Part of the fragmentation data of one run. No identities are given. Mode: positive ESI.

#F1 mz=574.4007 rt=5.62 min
172.207 : 13
200.134 : 10
516.230 : 100
545.337 : 13

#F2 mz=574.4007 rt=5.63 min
329.291 : 8
363.207 : 9
367.214 : 9
389.330 : 8
487.426 : 13
488.321 : 14
503.076 : 10
514.187 : 14
515.162 : 14
516.159 : 47
517.188 : 19
519.345 : 8
532.090 : 13
538.035 : 12
555.564 : 21
556.456 : 46
557.236 : 100
565.477 : 41

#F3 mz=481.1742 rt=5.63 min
151.015 : 3
181.026 : 36
189.031 : 21
245.094 : 56
301.156 : 2
369.050 : 11
425.112 : 100
481.175 : 20

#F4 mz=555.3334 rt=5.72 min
221.176 : 14
288.350 : 14
437.209 : 17
470.475 : 12
472.940 : 14
487.401 : 45
488.741 : 17
495.222 : 65
496.380 : 14
497.239 : 100
499.231 : 23
519.246 : 52
527.419 : 25
536.673 : 30
537.302 : 64
538.354 : 42
546.047 : 12
546.980 : 48

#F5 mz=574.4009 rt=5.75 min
106.870 : 29
109.130 : 29
133.087 : 67
151.846 : 29
168.788 : 30
171.099 : 31
185.912 : 34
206.126 : 26
261.264 : 37
280.778 : 27
346.201 : 35
375.158 : 41
414.402 : 37
516.230 : 100
548.393 : 36
562.925 : 28

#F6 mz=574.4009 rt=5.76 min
311.179 : 8
487.078 : 9
488.260 : 21
502.307 : 8
514.138 : 7
515.259 : 6
516.206 : 8
517.190 : 12
529.497 : 7
532.487 : 8
536.563 : 6
538.246 : 17
539.521 : 8
555.434 : 12
556.440 : 100
557.333 : 77
565.087 : 6
565.982 : 13

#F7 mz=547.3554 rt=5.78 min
237.194 : 4
311.381 : 3
335.291 : 2
475.118 : 8
475.898 : 3
487.301 : 17
488.283 : 6
489.210 : 2
511.208 : 3
515.414 : 2
529.377 : 41
530.391 : 43
538.185 : 100
538.932 : 31

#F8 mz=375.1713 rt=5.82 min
263.047 : 48
319.109 : 100
375.172 : 62

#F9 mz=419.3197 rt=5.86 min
133.084 : 5
134.090 : 4
149.079 : 2
150.085 : 2
162.111 : 22
163.117 : 47
190.083 : 6
191.090 : 90
191.111 : 2
192.096 : 100
208.116 : 4
209.122 : 66
372.309 : 4
373.315 : 8

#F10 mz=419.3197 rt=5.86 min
162.132 : 3
163.130 : 5
190.134 : 2
191.109 : 15
192.097 : 13
208.157 : 10
209.113 : 100
372.314 : 8
373.341 : 11
400.358 : 17
401.324 : 26

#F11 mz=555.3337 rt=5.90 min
173.200 : 16
239.743 : 15
269.270 : 13
370.188 : 13
459.404 : 14
487.241 : 100
492.376 : 16
495.255 : 17
497.122 : 57
499.327 : 21
510.326 : 13
515.151 : 16
519.063 : 24
537.399 : 76
538.411 : 53
539.262 : 16
546.611 : 23
549.298 : 22

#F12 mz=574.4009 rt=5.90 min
177.004 : 13
369.336 : 16
385.212 : 16
431.279 : 14
441.251 : 23
446.959 : 15
487.408 : 32
488.306 : 47
514.062 : 19
516.200 : 45
517.260 : 35
518.988 : 22
528.963 : 23
530.203 : 15
538.191 : 27
556.348 : 100
557.256 : 78
565.290 : 15

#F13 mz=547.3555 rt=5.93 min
135.031 : 4
237.286 : 6
293.196 : 4
397.268 : 4
403.198 : 6
415.446 : 5
417.276 : 4
475.140 : 13
487.264 : 81
488.288 : 21
489.212 : 7
512.263 : 4
513.709 : 4
528.693 : 10
529.341 : 75
530.308 : 100
531.278 : 4
538.264 : 58

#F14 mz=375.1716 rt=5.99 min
263.047 : 47
319.109 : 100
375.172 : 60

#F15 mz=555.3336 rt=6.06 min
258.220 : 29
293.112 : 23
334.280 : 22
414.777 : 18
417.484 : 42
427.475 : 39
456.369 : 26
468.210 : 18
481.197 : 19
487.433 : 100
488.311 : 66
499.181 : 38
511.191 : 31
519.328 : 63
520.451 : 21
523.973 : 31
538.245 : 64
547.024 : 60

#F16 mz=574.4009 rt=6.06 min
306.286 : 17
321.081 : 12
419.005 : 15
448.179 : 19
473.753 : 13
481.231 : 19
481.995 : 14
487.319 : 19
488.329 : 100
499.363 : 38
515.277 : 12
516.403 : 18
518.503 : 24
525.265 : 15
539.372 : 21
555.644 : 16
556.449 : 38
557.280 : 34

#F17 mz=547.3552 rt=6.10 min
235.224 : 3
237.225 : 6
311.307 : 4
335.268 : 3
403.019 : 3
429.135 : 3
487.270 : 49
488.322 : 11
489.464 : 6
491.163 : 5
503.217 : 4
515.630 : 3
528.472 : 8
529.363 : 76
530.393 : 100
538.215 : 6
539.724 : 4
541.827 : 6

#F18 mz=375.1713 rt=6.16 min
263.047 : 54
264.051 : 4
319.110 : 100
320.113 : 10
375.173 : 64

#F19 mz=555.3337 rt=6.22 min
295.264 : 29
316.757 : 24
345.248 : 26
364.261 : 9
397.283 : 43
402.145 : 12
411.502 : 5
465.763 : 9
487.444 : 100
488.706 : 75
495.273 : 25
497.591 : 15
499.304 : 15
519.485 : 28
525.273 : 22
537.493 : 59
542.150 : 4
546.822 : 6

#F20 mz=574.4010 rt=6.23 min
297.186 : 8
309.310 : 13
330.763 : 22
375.121 : 18
468.523 : 11
487.977 : 91
494.282 : 8
500.450 : 8
519.178 : 46
529.203 : 9
533.175 : 10
539.320 : 22
543.363 : 14
555.907 : 24
557.609 : 50
565.284 : 100
566.021 : 54
567.859 : 26

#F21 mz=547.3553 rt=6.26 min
135.080 : 2
237.259 : 6
271.161 : 2
359.106 : 3
385.255 : 3
403.242 : 4
405.110 : 6
416.722 : 4
431.402 : 4
441.421 : 2
478.907 : 3
487.257 : 61
488.232 : 46
489.227 : 4
507.285 : 3
529.394 : 66
530.394 : 100
538.445 : 7

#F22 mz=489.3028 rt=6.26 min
263.036 : 3
319.110 : 4
320.112 : 15
321.115 : 12
375.170 : 9
376.176 : 60
377.179 : 100
432.241 : 3
433.241 : 17
489.301 : 2

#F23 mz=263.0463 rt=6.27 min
109.041 : 4
123.138 : 2
130.118 : 2
149.157 : 9
153.167 : 4
161.109 : 3
163.082 : 3
165.172 : 4
175.109 : 17
179.105 : 5
183.131 : 3
201.095 : 3
203.072 : 11
208.106 : 3
227.095 : 7
233.203 : 3
245.203 : 100

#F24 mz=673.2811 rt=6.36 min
198.992 : 6
331.086 : 16
387.149 : 19
505.094 : 22
561.156 : 100
617.220 : 68
673.282 : 13

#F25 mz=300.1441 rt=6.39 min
96.929 : 18
158.071 : 9
168.176 : 12
173.185 : 8
185.086 : 8
185.938 : 10
197.088 : 9
203.085 : 15
240.148 : 19
241.027 : 16
242.035 : 20
259.057 : 9
265.176 : 17
268.327 : 8
272.076 : 10
282.179 : 79
283.130 : 100
283.901 : 14

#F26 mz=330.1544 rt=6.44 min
145.105 : 8
186.058 : 13
258.098 : 1
268.264 : 15
269.267 : 4
330.156 : 100

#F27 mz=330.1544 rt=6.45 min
186.096 : 6
268.229 : 100
269.245 : 27
270.200 : 8
311.195 : 3
312.210 : 5

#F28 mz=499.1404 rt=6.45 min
189.031 : 11
198.992 : 9
245.094 : 21
387.016 : 20
443.078 : 100
499.141 : 15

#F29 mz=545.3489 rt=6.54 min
125.053 : 2
184.041 : 100
185.017 : 24
345.194 : 4
485.268 : 8
486.286 : 9
487.227 : 8
508.828 : 2
526.305 : 21
527.325 : 95
528.305 : 9

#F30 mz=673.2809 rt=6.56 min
198.992 : 6
331.086 : 18
387.149 : 20
505.095 : 23
561.157 : 100
617.220 : 69
673.282 : 14

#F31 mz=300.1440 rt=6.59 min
137.073 : 7
138.925 : 8
167.853 : 13
180.114 : 12
187.202 : 10
199.203 : 8
212.217 : 16
225.009 : 17
230.258 : 9
240.012 : 11
241.146 : 13
254.172 : 11
256.144 : 27
257.287 : 49
258.091 : 14
264.293 : 41
282.310 : 100
283.201 : 31

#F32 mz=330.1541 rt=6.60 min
145.104 : 8
186.058 : 12
187.112 : 10
188.115 : 5
227.143 : 1
258.098 : 1
268.263 : 1
269.190 : 2
270.193 : 2
330.155 : 100

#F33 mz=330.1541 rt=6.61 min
186.030 : 6
187.074 : 100
188.056 : 34
227.199 : 3
268.280 : 8
269.202 : 46
270.150 : 31
311.227 : 4
312.197 : 5

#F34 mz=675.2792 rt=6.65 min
200.989 : 5
331.086 : 2
332.090 : 2
333.083 : 14
388.152 : 3
389.146 : 18
506.097 : 4
507.092 : 22
561.158 : 3
562.160 : 13
563.155 : 100
618.223 : 8
619.218 : 70
675.281 : 14

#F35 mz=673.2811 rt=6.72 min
198.992 : 6
331.086 : 17
387.149 : 20
505.095 : 23
561.156 : 100
617.220 : 69
673.282 : 13

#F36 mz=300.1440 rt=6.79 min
150.986 : 4
159.088 : 6
199.157 : 4
226.203 : 4
229.242 : 7
240.033 : 21
241.039 : 14
242.145 : 13
252.957 : 4
257.259 : 14
257.935 : 5
264.848 : 5
268.278 : 93
269.299 : 58
272.297 : 8
273.069 : 6
282.288 : 100
283.295 : 57

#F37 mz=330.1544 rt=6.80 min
145.090 : 30
186.029 : 100
187.208 : 13
207.127 : 12
213.142 : 12
229.191 : 10
237.183 : 12
255.202 : 10
256.286 : 13
258.023 : 21
268.311 : 68
270.256 : 90
272.053 : 22
273.107 : 12
274.067 : 13
311.289 : 45
312.324 : 66
313.264 : 21

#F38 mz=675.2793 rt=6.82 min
200.989 : 6
332.090 : 2
333.083 : 15
388.152 : 3
389.146 : 18
506.098 : 3
507.092 : 22
561.158 : 4
562.160 : 14
563.155 : 100
618.223 : 9
619.218 : 72
675.281 : 13

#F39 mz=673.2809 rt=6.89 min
198.992 : 6
331.086 : 17
387.149 : 20
505.095 : 22
561.157 : 100
617.220 : 70
673.283 : 14

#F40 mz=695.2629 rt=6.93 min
427.226 : 3
489.026 : 14
639.146 : 100
640.221 : 25
677.361 : 4

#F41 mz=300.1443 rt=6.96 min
114.105 : 8
154.178 : 4
168.139 : 3
225.166 : 6
226.281 : 7
228.281 : 5
230.220 : 5
240.242 : 9
241.140 : 24
245.191 : 4
255.254 : 7
259.141 : 9
268.323 : 25
269.286 : 3
270.957 : 2
282.278 : 100
283.318 : 45
285.148 : 11

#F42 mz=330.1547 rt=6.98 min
130.085 : 10
145.100 : 29
186.090 : 100
207.141 : 24
229.246 : 8
237.239 : 10
245.091 : 11
254.111 : 8
255.234 : 17
256.223 : 13
258.231 : 25
268.325 : 47
270.308 : 80
272.267 : 16
274.126 : 22
311.077 : 47
312.298 : 94
313.360 : 33

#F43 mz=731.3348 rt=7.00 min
255.219 : 4
521.483 : 4
633.147 : 5
641.236 : 4
646.266 : 3
670.606 : 5
671.533 : 8
673.217 : 100
674.240 : 6
675.199 : 10
687.404 : 6
688.433 : 4
693.204 : 3
695.231 : 8
696.252 : 3
712.548 : 7
713.481 : 41
714.431 : 23

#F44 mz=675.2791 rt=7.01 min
200.989 : 5
331.086 : 2
332.090 : 2
333.083 : 14
388.152 : 3
389.146 : 17
506.098 : 3
507.093 : 21
561.158 : 3
562.160 : 12
563.155 : 100
618.224 : 7
619.218 : 70
675.281 : 14

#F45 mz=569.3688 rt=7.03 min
115.094 : 100
146.106 : 49
186.059 : 78
196.921 : 47
196.998 : 52
301.121 : 62
379.964 : 46
402.791 : 60
417.655 : 56
508.460 : 43
542.624 : 55

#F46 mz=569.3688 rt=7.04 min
301.073 : 13
479.402 : 13
484.876 : 13
498.992 : 14
508.065 : 19
509.229 : 73
510.219 : 25
511.151 : 52
513.190 : 12
524.809 : 15
526.361 : 12
533.184 : 41
534.575 : 12
550.500 : 19
551.296 : 100
552.323 : 33
560.131 : 27
560.803 : 15

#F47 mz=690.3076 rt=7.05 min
95.872 : 3
97.991 : 3
133.086 : 20
139.915 : 3
141.078 : 3
174.849 : 3
177.112 : 9
179.969 : 4
184.073 : 48
186.166 : 4
216.949 : 4
432.310 : 11
441.238 : 4
445.151 : 3
507.340 : 90
556.305 : 7
568.265 : 4
631.332 : 100

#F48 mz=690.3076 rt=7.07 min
371.135 : 3
506.337 : 3
552.501 : 11
613.630 : 5
628.373 : 3
630.450 : 11
631.445 : 100
632.573 : 6
633.534 : 3
634.302 : 3
647.559 : 12
655.470 : 6
671.867 : 11
672.559 : 31
673.497 : 62
674.671 : 9
681.598 : 4
682.267 : 5

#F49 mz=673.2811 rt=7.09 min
198.992 : 6
331.086 : 17
387.149 : 20
505.095 : 23
561.157 : 100
617.220 : 68
673.283 : 13

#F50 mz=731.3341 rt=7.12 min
671.331 : 2
673.186 : 100
674.040 : 4
675.127 : 4
695.053 : 2
699.459 : 2
713.526 : 18
714.454 : 13

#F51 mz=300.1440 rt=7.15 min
81.013 : 6
82.989 : 6
175.157 : 4
200.149 : 8
225.280 : 5
226.200 : 19
228.269 : 32
228.992 : 6
240.180 : 23
241.130 : 21
254.312 : 35
258.275 : 23
265.289 : 28
271.336 : 12
281.249 : 5
282.275 : 100
283.192 : 87
285.205 : 10

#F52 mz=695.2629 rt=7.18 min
184.063 : 7
427.206 : 4
489.136 : 15
510.141 : 4
635.534 : 6
637.201 : 19
639.250 : 100
640.258 : 31
651.539 : 7
652.592 : 7
659.035 : 4
677.525 : 6
678.505 : 4

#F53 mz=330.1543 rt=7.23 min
145.131 : 27
186.074 : 81
207.093 : 11
254.060 : 9
256.165 : 10
268.248 : 65
269.206 : 31
270.198 : 100
271.091 : 66
272.050 : 10
274.111 : 12
284.881 : 8
286.221 : 12
289.114 : 24
294.296 : 11
311.277 : 30
312.305 : 60
313.183 : 26

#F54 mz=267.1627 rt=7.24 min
109.103 : 13
123.131 : 20
125.153 : 10
137.165 : 11
151.149 : 9
153.099 : 9
169.156 : 24
176.077 : 47
177.192 : 24
207.146 : 10
209.260 : 9
211.149 : 13
221.234 : 15
225.163 : 12
231.228 : 19
239.242 : 15
249.190 : 100
250.153 : 12

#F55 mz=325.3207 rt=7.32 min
115.031 : 32
267.117 : 100
285.123 : 7
307.238 : 23
308.237 : 3

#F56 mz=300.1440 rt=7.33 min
89.990 : 5
113.898 : 8
197.224 : 5
207.076 : 6
212.245 : 7
225.278 : 15
240.175 : 17
241.152 : 18
242.294 : 6
257.291 : 12
258.753 : 36
263.151 : 2
268.162 : 20
272.053 : 8
280.772 : 5
282.207 : 88
283.186 : 100
285.337 : 3

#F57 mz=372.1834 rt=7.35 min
132.032 : 18
133.058 : 7
186.139 : 8
187.220 : 5
269.241 : 7
283.262 : 11
311.214 : 25
312.220 : 100
313.189 : 5
329.295 : 5
330.198 : 22
331.149 : 11
340.262 : 5
342.319 : 5
353.164 : 14
354.244 : 32
355.188 : 11
356.026 : 30

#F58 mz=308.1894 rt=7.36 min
73.046 : 3
102.133 : 12
129.021 : 54
143.115 : 3
144.116 : 3
171.099 : 63
176.052 : 100
218.067 : 68
267.083 : 74
273.209 : 3
285.123 : 8
289.245 : 3
290.193 : 19
291.247 : 5

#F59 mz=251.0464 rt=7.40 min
81.074 : 8
99.051 : 8
109.035 : 8
113.073 : 10
121.134 : 14
135.146 : 14
152.126 : 10
159.136 : 6
163.162 : 7
166.999 : 9
173.194 : 8
175.115 : 24
190.945 : 17
195.138 : 11
205.092 : 28
209.170 : 15
232.175 : 35
233.231 : 100

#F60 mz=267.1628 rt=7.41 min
83.118 : 13
109.085 : 15
123.134 : 13
137.176 : 4
151.144 : 5
153.131 : 4
169.091 : 5
176.194 : 7
177.158 : 16
179.204 : 6
203.188 : 4
209.186 : 10
211.228 : 5
213.231 : 4
225.185 : 6
235.283 : 4
249.203 : 100
250.190 : 9

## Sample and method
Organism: Homo sapiens
Instrument: LTQ Velos ETD
Clinical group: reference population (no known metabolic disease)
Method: lipidomics LC-MS/MS positive mode
Material: cerebrospinal fluid
Project: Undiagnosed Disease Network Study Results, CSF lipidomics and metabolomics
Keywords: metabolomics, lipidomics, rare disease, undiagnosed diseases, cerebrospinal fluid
